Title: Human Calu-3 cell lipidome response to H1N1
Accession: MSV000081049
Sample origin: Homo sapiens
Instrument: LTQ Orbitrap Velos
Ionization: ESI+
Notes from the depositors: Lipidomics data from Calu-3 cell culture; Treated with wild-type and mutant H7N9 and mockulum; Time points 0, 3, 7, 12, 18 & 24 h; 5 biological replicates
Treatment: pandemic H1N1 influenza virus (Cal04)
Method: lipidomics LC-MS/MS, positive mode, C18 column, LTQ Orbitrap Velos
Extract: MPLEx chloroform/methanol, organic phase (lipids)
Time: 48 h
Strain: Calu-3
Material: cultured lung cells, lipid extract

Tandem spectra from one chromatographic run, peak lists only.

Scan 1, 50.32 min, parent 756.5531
- VS > 50 %: 183.9785	697.5085
- S 15–50 %: 696.5212
- M 4–15 %: 572.5417	573.4830	695.6154

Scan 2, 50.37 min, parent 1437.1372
- VS > 50 %: 705.6331	732.6213	915.6780
- M 4–15 %: 703.7462	704.6499	733.6322	746.7195	916.7003
- W ≤ 4 %: 719.7372	835.6128

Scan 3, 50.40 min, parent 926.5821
- VS > 50 %: 666.4932	732.6545	909.0148
- S 15–50 %: 667.3467	825.4565	867.5298	899.9323	907.8042
- M 4–15 %: 503.4070	744.5414

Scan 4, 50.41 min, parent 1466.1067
- VS > 50 %: 732.6666	733.5901
- S 15–50 %: 734.5804	747.6094
- M 4–15 %: 746.6167	915.6638	916.6649
- W ≤ 4 %: 748.6057	1406.2277

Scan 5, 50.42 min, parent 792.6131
- VS > 50 %: 733.5045
- S 15–50 %: 183.9802	607.7037	651.6899	694.6608	774.7458
- M 4–15 %: 605.6787	606.8442	609.7206	734.6787

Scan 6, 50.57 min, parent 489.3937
- VS > 50 %: 401.2201	471.6516
- S 15–50 %: 127.1143	369.4547	430.1649	448.3754
- M 4–15 %: 125.1207	244.8321

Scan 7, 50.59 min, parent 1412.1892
- VS > 50 %: 705.6755	706.6527	889.7142
- S 15–50 %: 707.7154	888.6992	890.7219
- M 4–15 %: 720.6390

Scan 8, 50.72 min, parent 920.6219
- VS > 50 %: 860.5885	861.7915	902.7751
- S 15–50 %: 220.9340	462.4525	478.3545	790.5970	846.4713	865.5804	872.1571

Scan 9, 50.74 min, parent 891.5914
- VS > 50 %: 631.6366	804.7216	873.9526
- S 15–50 %: 660.3939	749.0605	806.6675	831.7993	835.6515	873.1127	874.5706

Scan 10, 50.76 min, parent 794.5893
- VS > 50 %: 611.4177
- S 15–50 %: 735.4824
- M 4–15 %: 184.0287	612.2758	734.4949

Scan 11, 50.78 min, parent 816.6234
- VS > 50 %: 184.0762	757.4587	798.7015
- S 15–50 %: 633.6152	675.5720	718.6664	758.3391
- M 4–15 %: 522.3873	631.6394	807.3730

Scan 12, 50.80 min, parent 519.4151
- VS > 50 %: 262.2525	263.2560
- S 15–50 %: 280.2629	281.2665
- M 4–15 %: 250.2526	251.2558

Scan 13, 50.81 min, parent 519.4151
- VS > 50 %: 383.9282	435.1689	502.0193
- S 15–50 %: 263.2255	379.4185	501.2184	513.4370
- M 4–15 %: 464.8083

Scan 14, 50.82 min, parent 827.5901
- VS > 50 %: 184.0729
- S 15–50 %: 104.1070	305.9806
- M 4–15 %: 125.0004	185.0768	264.0022	305.0099	468.1837	527.2559	708.4270

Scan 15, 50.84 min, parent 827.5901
- VS > 50 %: 767.6067
- S 15–50 %: 184.0441	305.9093	478.3044	527.3553	768.5481	809.6705
- M 4–15 %: 304.9257	543.1655	785.5364

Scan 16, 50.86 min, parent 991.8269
- VS > 50 %: 974.4291
- S 15–50 %: 631.5054	632.7183	644.3851	727.5570	879.8328	915.5010	947.1544	955.0765	973.1188

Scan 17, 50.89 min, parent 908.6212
- VS > 50 %: 849.9365	890.6984
- S 15–50 %: 462.9347	560.6322	583.4423	723.5765	846.7214	850.6459	866.4650	885.3289

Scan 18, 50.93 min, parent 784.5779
- VS > 50 %: 183.9767
- S 15–50 %: 725.5392
- M 4–15 %: 185.1373	186.0154	501.1462	566.4198	601.6898	766.5858
- W ≤ 4 %: 600.8047	704.7943

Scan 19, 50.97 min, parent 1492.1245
- VS > 50 %: 732.6093	733.6315	758.6438	759.6406
- S 15–50 %: 734.6181	760.6404	773.6471
- M 4–15 %: 746.6539	747.6606	772.7472

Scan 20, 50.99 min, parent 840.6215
- VS > 50 %: 668.7009	755.6503	781.5605	822.7208
- S 15–50 %: 184.0489	655.6703	657.5180	699.6531	779.4508
- M 4–15 %: 780.7632

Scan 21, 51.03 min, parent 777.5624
- VS > 50 %: 478.4371	605.6276	637.2568	659.4597	679.5781	750.5350
- S 15–50 %: 185.1685	357.2302	401.3657	637.8665

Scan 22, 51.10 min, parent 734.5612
- VS > 50 %: 184.0019
- S 15–50 %: 184.9874
- M 4–15 %: 186.0130

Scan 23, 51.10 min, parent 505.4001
- VS > 50 %: 487.2530	488.4497
- S 15–50 %: 173.1620	198.1315	356.2467	418.3516	461.1646	463.4255	475.2025	496.7771

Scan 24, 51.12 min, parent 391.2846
- VS > 50 %: 149.1380	194.9508
- S 15–50 %: 117.0754	129.0363	153.1435	233.1944	265.3096	279.1750	347.2656	373.2040

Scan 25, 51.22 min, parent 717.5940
- VS > 50 %: 183.9828
- S 15–50 %: 576.6035
- M 4–15 %: 184.9893	371.1353	531.4445	697.8147	699.7538	700.7952	702.0658
- W ≤ 4 %: 452.3449

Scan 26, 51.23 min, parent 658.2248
- VS > 50 %: 237.0791
- S 15–50 %: 238.0794	239.0754
- M 4–15 %: 163.0605	311.0976
- W ≤ 4 %: 313.0956

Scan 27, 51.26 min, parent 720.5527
- VS > 50 %: 184.0833	597.6290
- S 15–50 %: 720.5486
- M 4–15 %: 185.0055	622.5892	658.6541	701.5093	702.5460
- W ≤ 4 %: 283.2565	598.6748

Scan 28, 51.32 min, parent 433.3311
- VS > 50 %: 98.9842
- S 15–50 %: 208.9527	210.9498
- M 4–15 %: 149.0231	320.9183	322.9163
- W ≤ 4 %: 212.9465

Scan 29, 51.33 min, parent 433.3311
- VS > 50 %: 289.0771	320.9575	415.4413
- S 15–50 %: 210.8839	322.0522	322.9499	323.9583	344.2029	397.2905	403.2984

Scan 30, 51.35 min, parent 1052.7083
- VS > 50 %: 722.6737	779.6116	780.4939	785.2375	858.7914	866.9713	877.2354	938.7684	1034.7775
- S 15–50 %: 416.9485

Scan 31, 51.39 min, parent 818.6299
- VS > 50 %: 184.0018	633.7576	759.6772
- S 15–50 %: 635.5214	677.8395	758.5756	780.7792	800.6608
- M 4–15 %: 659.6434	760.8901

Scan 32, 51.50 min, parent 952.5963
- VS > 50 %: 692.7039	934.7938
- S 15–50 %: 409.3174	603.7318	732.8335	758.6593	889.8800
- M 4–15 %: 790.7050	821.6757	933.1039

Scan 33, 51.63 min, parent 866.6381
- VS > 50 %: 781.7218	807.5743
- S 15–50 %: 582.1564	683.4248	765.6110	854.4985
- M 4–15 %: 436.5034	553.2478	709.5933	828.5829

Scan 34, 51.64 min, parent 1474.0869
- VS > 50 %: 716.6941	758.6158
- S 15–50 %: 742.7937
- M 4–15 %: 714.6666	715.6719	730.7009	759.6412	772.6852	773.7442	1415.2665

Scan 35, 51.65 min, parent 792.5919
- VS > 50 %: 184.0180
- M 4–15 %: 528.4356	694.5787	714.8317	733.2994
- W ≤ 4 %: 166.1794	264.2454	524.8418	651.6110	693.7152

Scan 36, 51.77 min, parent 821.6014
- VS > 50 %: 184.0730	638.4278
- S 15–50 %: 765.3814
- M 4–15 %: 185.0769	325.1567	581.3412	637.4229	723.5411	766.3892
- W ≤ 4 %: 326.1637

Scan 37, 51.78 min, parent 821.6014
- VS > 50 %: 638.4261
- S 15–50 %: 639.4506	762.3611
- M 4–15 %: 184.0635	637.3270	723.6461	763.5911	765.5001	766.5032	803.5771

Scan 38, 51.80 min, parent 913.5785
- VS > 50 %: 282.9818	653.6008
- S 15–50 %: 631.6139
- M 4–15 %: 671.6886

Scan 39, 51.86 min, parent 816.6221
- VS > 50 %: 184.0622	757.7336	816.6315
- S 15–50 %: 363.3931	380.3478	631.7067	718.0757	773.5176
- M 4–15 %: 522.6842	758.5934

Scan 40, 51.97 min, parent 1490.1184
- VS > 50 %: 732.5750	758.5707
- M 4–15 %: 706.6786	746.6125	772.6287	784.5605	915.6169	941.7471	1431.1786
- W ≤ 4 %: 759.5517

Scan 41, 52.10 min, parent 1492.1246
- VS > 50 %: 732.6282	733.6415	758.6761	759.6403
- S 15–50 %: 734.6334	760.6092
- M 4–15 %: 746.6362	747.6578	772.6675	773.6227

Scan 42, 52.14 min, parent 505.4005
- VS > 50 %: 417.1591	445.3715
- S 15–50 %: 237.1828	284.2172	345.2537	447.5486	449.5056	472.5089	487.5425	488.3927

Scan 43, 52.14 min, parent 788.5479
- VS > 50 %: 184.0732	647.5006
- S 15–50 %: 120.9662	164.0084	185.0769
- M 4–15 %: 186.0775	339.2894	625.5179	745.4773
- W ≤ 4 %: 690.4608

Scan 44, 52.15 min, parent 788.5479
- VS > 50 %: 603.5818	647.4933	745.5208
- S 15–50 %: 729.5254
- M 4–15 %: 183.9674	665.6180	690.6208

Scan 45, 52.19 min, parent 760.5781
- VS > 50 %: 184.0170
- S 15–50 %: 185.0027
- M 4–15 %: 186.1039

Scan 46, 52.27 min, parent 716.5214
- VS > 50 %: 184.0645
- S 15–50 %: 423.4893	575.5746	652.7218
- M 4–15 %: 184.9558	269.7094	691.8806

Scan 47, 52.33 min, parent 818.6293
- VS > 50 %: 183.9710
- M 4–15 %: 635.4777	759.5785	800.9290
- W ≤ 4 %: 498.3064	720.5118

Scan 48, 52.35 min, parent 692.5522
- VS > 50 %: 183.9952
- S 15–50 %: 185.0024
- M 4–15 %: 186.0820
- W ≤ 4 %: 451.4300

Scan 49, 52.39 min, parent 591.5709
- VS > 50 %: 253.2967	291.3476	309.3153
- S 15–50 %: 113.1223	155.1856	169.0659	197.1181	265.3203	323.2126	574.4354

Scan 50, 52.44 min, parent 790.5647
- VS > 50 %: 184.0064	605.5793
- S 15–50 %: 649.5629
- M 4–15 %: 550.3735	692.6118	731.6803	747.6056

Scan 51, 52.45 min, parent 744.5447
- VS > 50 %: 184.0117	603.5987
- S 15–50 %: 602.6444	685.6016
- M 4–15 %: 185.0296	601.6571	684.5991	701.5175

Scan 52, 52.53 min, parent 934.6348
- VS > 50 %: 878.7010	879.6265	916.7795
- S 15–50 %: 286.9985	502.4545	503.6658	652.5180	874.6223	875.7278	917.8494

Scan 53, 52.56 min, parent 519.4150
- VS > 50 %: 185.0002	337.3477	462.5460	483.4698	515.3691
- S 15–50 %: 222.8953	238.9231	501.7531

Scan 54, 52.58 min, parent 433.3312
- VS > 50 %: 98.9842
- S 15–50 %: 208.9529	210.9498
- M 4–15 %: 149.0233	320.9182	322.9150
- W ≤ 4 %: 212.9462

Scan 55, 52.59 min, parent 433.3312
- VS > 50 %: 320.9282
- S 15–50 %: 148.9215	279.1930	299.0735	389.2275	416.3493
- M 4–15 %: 222.1208	323.0449	348.3899

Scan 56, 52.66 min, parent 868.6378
- VS > 50 %: 183.9829	808.6494
- S 15–50 %: 563.6507	781.8641	809.6427
- M 4–15 %: 586.3810	603.6527	683.5181	783.6733	850.6464

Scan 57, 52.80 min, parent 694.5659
- VS > 50 %: 184.0731
- S 15–50 %: 185.0767
- M 4–15 %: 186.0775

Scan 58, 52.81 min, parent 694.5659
- VS > 50 %: 184.0167
- S 15–50 %: 185.0099
- M 4–15 %: 186.0121

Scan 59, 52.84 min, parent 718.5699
- VS > 50 %: 184.0002
- S 15–50 %: 185.0427	718.5677
- M 4–15 %: 478.6955	613.8505	658.6963	688.6626	699.7061
- W ≤ 4 %: 186.0987	476.8986

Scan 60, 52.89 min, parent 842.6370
- VS > 50 %: 184.0583	657.6804	842.6385
- S 15–50 %: 782.7637	783.6111	824.9254
- M 4–15 %: 389.2326	422.0762	464.6624	586.6797

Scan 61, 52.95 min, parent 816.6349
- VS > 50 %: 183.9787
- S 15–50 %: 550.5086	757.6333
- W ≤ 4 %: 773.6594

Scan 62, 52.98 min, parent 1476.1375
- VS > 50 %: 692.6506	784.6219
- S 15–50 %: 759.6038	785.6359
- M 4–15 %: 706.6389	716.5391	717.6262	758.6147	798.6962	967.6700

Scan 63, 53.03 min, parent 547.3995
- VS > 50 %: 265.3094	305.2362	435.4220	490.6896	491.4565
- S 15–50 %: 160.8590	242.0415	361.2693	397.2642	529.7211

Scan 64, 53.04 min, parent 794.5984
- VS > 50 %: 183.9849	735.5508
- S 15–50 %: 184.9538	611.5211
- M 4–15 %: 186.0516	653.7105

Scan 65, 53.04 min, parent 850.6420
- VS > 50 %: 184.0732
- S 15–50 %: 752.5690
- M 4–15 %: 146.9815	147.1951	262.0497	601.4992	665.4470	678.4382	721.0038	761.1741

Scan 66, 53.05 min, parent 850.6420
- VS > 50 %: 667.6230	752.7065	791.6681
- S 15–50 %: 665.5782	666.9941	749.4458	763.5786	768.7410	807.3040	832.5923

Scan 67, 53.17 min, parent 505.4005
- VS > 50 %: 487.4207
- S 15–50 %: 203.1169	351.1981	431.4673	446.2826	470.5238	478.1319
- M 4–15 %: 211.0210	280.9703	283.0591

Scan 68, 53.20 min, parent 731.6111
- VS > 50 %: 184.0339
- M 4–15 %: 266.3244	267.2944	607.7474
- W ≤ 4 %: 185.1288	561.6511	606.9710

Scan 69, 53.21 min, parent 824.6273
- VS > 50 %: 543.3536	765.7311
- S 15–50 %: 184.1437	487.3553	488.5620	615.4723	641.5370	697.5946	726.5464	764.8990

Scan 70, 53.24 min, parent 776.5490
- VS > 50 %: 184.0731
- S 15–50 %: 386.2770	387.2801
- M 4–15 %: 93.0701	185.0770	186.0775	293.3030	385.2733	390.2776	391.2792

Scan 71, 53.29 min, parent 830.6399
- VS > 50 %: 184.0688	771.6068
- S 15–50 %: 534.5283	647.4023
- M 4–15 %: 478.4958	521.3032	524.5662	646.6897	787.3043	813.7439

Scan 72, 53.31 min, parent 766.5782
- VS > 50 %: 184.0396	625.5983
- M 4–15 %: 526.3888	668.5540

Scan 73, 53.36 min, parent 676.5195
- VS > 50 %: 265.2259	422.4002	592.6811	612.1284	632.6343	658.4658	659.9491	661.9700
- S 15–50 %: 313.1170	589.0448

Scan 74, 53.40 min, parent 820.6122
- VS > 50 %: 184.0349
- S 15–50 %: 185.0271
- M 4–15 %: 186.0817	637.4501	761.6364

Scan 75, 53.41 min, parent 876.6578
- VS > 50 %: 794.7888	817.7509	858.8850
- S 15–50 %: 592.3486	753.4941	789.5383	816.5085	832.7880	841.7327	860.0048

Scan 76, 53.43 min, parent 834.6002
- VS > 50 %: 183.9839	747.5713
- S 15–50 %: 651.6625	775.5352
- M 4–15 %: 491.2876	524.5144	577.7172	776.7128	796.4916	816.5884

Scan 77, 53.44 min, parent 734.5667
- VS > 50 %: 183.9995
- S 15–50 %: 185.0555	611.6865
- M 4–15 %: 496.5594	715.7129	716.8656	720.3406
- W ≤ 4 %: 186.0876

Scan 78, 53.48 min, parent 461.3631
- VS > 50 %: 250.2322	405.2586
- S 15–50 %: 135.2225

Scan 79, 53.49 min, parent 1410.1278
- VS > 50 %: 692.6177	718.6584
- S 15–50 %: 693.6438	706.6346
- M 4–15 %: 716.6213	717.6537	732.6754	875.7335	901.7443	1351.1967

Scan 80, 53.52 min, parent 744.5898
- VS > 50 %: 184.0287
- M 4–15 %: 185.0222	603.6210	684.5144

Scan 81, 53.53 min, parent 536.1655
- VS > 50 %: 149.0448	281.0509	299.0616
- S 15–50 %: 167.0553	344.9766	359.0283	415.0367
- M 4–15 %: 221.0843	223.0636	341.0178

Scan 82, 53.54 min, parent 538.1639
- VS > 50 %: 149.0448	281.0509	283.0481	299.0613	301.0588	417.0343
- S 15–50 %: 151.0415	282.0513	300.0621	346.9732

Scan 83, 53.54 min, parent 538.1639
- VS > 50 %: 521.1533
- S 15–50 %: 505.1691
- M 4–15 %: 281.0808	282.0592	283.0389

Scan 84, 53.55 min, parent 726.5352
- VS > 50 %: 364.2419	365.2419
- S 15–50 %: 361.2986	362.3028	363.2894	366.2383	708.5560
- M 4–15 %: 707.5977
- W ≤ 4 %: 585.5734	667.4955

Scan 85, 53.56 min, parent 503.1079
- VS > 50 %: 149.0448	299.0615
- S 15–50 %: 167.0553	221.0843	281.0510	344.9765
- M 4–15 %: 239.0950	326.9658	359.0283	415.0374

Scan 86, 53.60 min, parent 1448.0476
- VS > 50 %: 184.0731
- S 15–50 %: 1297.8361
- M 4–15 %: 248.9807	293.3615	500.9824	503.6542	827.9310	1262.4589	1263.2820	1294.7750

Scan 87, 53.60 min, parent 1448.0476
- VS > 50 %: 716.7355	718.6833	730.6265	732.7070	899.6509
- S 15–50 %: 364.3732	690.7883	724.7290	925.6949	1389.1519

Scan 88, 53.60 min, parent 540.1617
- VS > 50 %: 149.0448	151.0415	283.0479	301.0589	419.0321
- S 15–50 %: 284.0492	285.0452	300.0618	302.0595	303.0558

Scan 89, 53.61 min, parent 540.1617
- VS > 50 %: 523.1533
- S 15–50 %: 507.1624
- M 4–15 %: 283.0276	284.0439	285.0350	522.2847

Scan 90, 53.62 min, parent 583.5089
- VS > 50 %: 279.3167	317.2584
- S 15–50 %: 270.2250	277.1702	285.2516	371.4414	481.4102	535.6649	565.5880	575.5569

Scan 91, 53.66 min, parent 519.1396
- VS > 50 %: 149.0447	281.0509	299.0614
- S 15–50 %: 167.0554	344.9761	415.0349
- M 4–15 %: 221.0840	239.0945	341.0171	359.0278

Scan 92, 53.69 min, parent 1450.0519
- VS > 50 %: 718.6591	725.6429	732.6978
- S 15–50 %: 692.7214	716.7156	724.6370	726.5850	734.7206	758.6345	901.6707

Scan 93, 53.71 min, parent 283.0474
- VS > 50 %: 283.0482
- W ≤ 4 %: 258.2445	266.0203	267.0167	268.9964

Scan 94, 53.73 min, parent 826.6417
- VS > 50 %: 184.0964	809.0955
- S 15–50 %: 186.0029	641.8325	685.7850	717.3673	765.8708	767.4969	783.5962
- M 4–15 %: 598.6769

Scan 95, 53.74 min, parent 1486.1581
- VS > 50 %: 718.6241	768.6714
- M 4–15 %: 719.6184	732.6709	742.6522	767.6227	769.6859	782.6853	951.7323	1427.2888

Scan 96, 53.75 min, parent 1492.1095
- VS > 50 %: 718.6675	719.6637	758.6322	768.6210	772.6750	773.6963
- S 15–50 %: 627.5778	732.7433	734.6384	774.7620

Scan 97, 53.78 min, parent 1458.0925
- VS > 50 %: 716.6251	734.7222	740.7304	742.6903	766.6842
- S 15–50 %: 681.6599	690.7106	692.7428	730.6788	768.7297

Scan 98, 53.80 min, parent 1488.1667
- VS > 50 %: 718.6684	719.6781	768.6963	769.6715
- S 15–50 %: 720.6564	770.6562	783.6503
- M 4–15 %: 732.6510	733.6946	782.6838

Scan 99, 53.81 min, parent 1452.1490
- VS > 50 %: 718.6439	734.6073
- S 15–50 %: 719.6238	735.6267
- M 4–15 %: 732.6316	733.7992	748.7620	749.7369	917.6980	918.7843

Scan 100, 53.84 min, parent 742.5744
- VS > 50 %: 183.9843
- S 15–50 %: 682.5040
- M 4–15 %: 502.3694	683.5559
- W ≤ 4 %: 480.4230
